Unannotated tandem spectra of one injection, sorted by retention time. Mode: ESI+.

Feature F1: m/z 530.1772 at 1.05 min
188.0710 (100), 189.0747 (14), 205.0969 (13), 146.0602 (13), 159.0923 (4)

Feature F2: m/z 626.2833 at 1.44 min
623.0320 (100), 624.0347 (27), 541.0109 (12), 622.0310 (5), 540.0047 (5), 559.0234 (5), 478.9907 (3)

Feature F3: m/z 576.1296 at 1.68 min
254.0347 (100), 236.0235 (92), 218.0130 (89), 397.0715 (87), 415.0819 (74), 192.0337 (48), 327.1027 (45), 210.0445 (38), 174.0233 (37), 345.1118 (20), 398.0743 (20), 309.0923 (17), 272.0451 (17), 416.0862 (15)

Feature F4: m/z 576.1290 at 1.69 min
236.0233 (100), 397.0711 (90), 254.0348 (86), 218.0128 (75), 415.0822 (69), 192.0343 (43), 327.1025 (37), 210.0449 (36), 174.0234 (35), 345.1144 (22), 398.0747 (21), 416.0839 (21), 309.0928 (21), 228.0548 (14)

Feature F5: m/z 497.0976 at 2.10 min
287.1013 (100), 232.9877 (24), 309.0832 (23), 288.1028 (23), 270.0715 (7), 226.9698 (6), 262.9886 (5), 153.0268 (5), 231.1083 (5), 265.0897 (4), 158.0955 (4)

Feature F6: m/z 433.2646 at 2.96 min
255.0658 (100), 256.0673 (22), 238.1442 (12), 220.1353 (9), 221.1368 (3), 192.1380 (3)

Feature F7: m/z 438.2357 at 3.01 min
220.1092 (100), 235.1565 (82), 438.2380 (48), 136.0879 (47), 98.0958 (36), 110.0706 (31), 295.1760 (22), 176.1192 (21), 164.0822 (17), 221.1086 (11), 263.1490 (11), 281.1632 (7), 164.1192 (7), 269.1608 (7)

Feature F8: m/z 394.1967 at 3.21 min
235.1201 (100), 263.1149 (36), 163.0754 (15), 201.1242 (13), 221.0793 (13), 121.0666 (10), 136.0521 (8), 152.9868 (8), 181.0878 (8), 236.1311 (8), 141.0170 (7), 176.0391 (6), 232.0650 (6), 126.9729 (6)

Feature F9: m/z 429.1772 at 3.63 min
253.1417 (100), 255.1566 (31), 254.1461 (13), 137.0603 (7), 429.1747 (7), 133.0658 (6), 227.1424 (4), 256.1584 (4), 159.0815 (4), 333.1324 (3)

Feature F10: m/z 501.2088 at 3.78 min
151.0758 (100), 247.1324 (28), 192.0480 (13), 152.0776 (11), 248.1374 (6), 265.1433 (5), 322.1121 (4), 323.1830 (4), 175.0761 (4), 321.1064 (3)

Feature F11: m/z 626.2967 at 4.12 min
528.3301 (100), 623.0312 (62), 529.3348 (32), 624.0337 (18), 412.2858 (14), 337.2533 (7), 541.0086 (7), 530.3397 (4), 413.2841 (4), 319.2440 (4), 213.1656 (4), 158.0802 (3)

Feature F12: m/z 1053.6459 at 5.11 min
285.2584 (100), 286.2620 (22), 303.2693 (12), 557.3428 (10), 177.0400 (10), 237.0720 (7), 159.0298 (7), 461.2896 (4), 304.2706 (4), 141.0192 (3), 539.3335 (3), 165.1628 (3), 558.3500 (3)

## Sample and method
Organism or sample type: Homo sapiens
Instrument: maXis
Clinical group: pregnant
Treatment: after probiotic supplement
Material: urine
Method: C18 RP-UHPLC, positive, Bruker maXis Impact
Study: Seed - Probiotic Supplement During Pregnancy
